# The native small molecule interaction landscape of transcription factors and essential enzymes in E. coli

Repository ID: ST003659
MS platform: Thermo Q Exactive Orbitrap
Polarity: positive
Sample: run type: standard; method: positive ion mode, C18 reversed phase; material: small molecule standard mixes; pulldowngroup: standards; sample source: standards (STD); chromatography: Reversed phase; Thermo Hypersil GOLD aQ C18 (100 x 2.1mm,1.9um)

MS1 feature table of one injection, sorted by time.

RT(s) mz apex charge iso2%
70 472.793 9.5e4 - -
70 267.931 8.1e4 - -
70 315.913 7.2e4 - -
70 431.900 7.0e4 - -
70 212.964 6.9e4 - -
70 367.884 6.6e4 - -
70 370.915 6.2e4 - -
70 404.853 6.1e4 - -
70 303.896 6.0e4 - -
70 280.917 5.3e4 - -
70 224.964 5.0e4 - -
70 306.894 4.4e4 - -
70 381.871 4.3e4 - -
70 237.980 4.2e4 - -
70 264.959 3.9e4 - -
71 444.915 1.3e5 - -
71 309.368 1.1e5 - -
71 344.886 1.1e5 - -
71 450.777 8.4e4 - -
71 600.726 6.5e4 - -
71 254.917 6.5e4 - -
71 400.864 6.4e4 - -
71 511.744 5.6e4 - -
71 385.895 4.5e4 - -
71 287.918 4.3e4 - -
71 240.972 3.6e4 - -
72 353.850 1.2e5 - -
72 540.746 1.0e5 - -
72 460.842 6.7e4 - -
72 370.895 6.0e4 - -
72 411.819 5.9e4 - -
72 468.769 3.9e4 - -
73 184.970 1.5e5 - -
73 276.945 1.2e5 - -
73 388.887 1.1e5 - -
73 225.928 9.3e4 - -
73 466.820 6.9e4 - -
73 531.800 4.0e4 - -
73 196.986 3.6e4 - -
73 160.911 3.4e4 - -
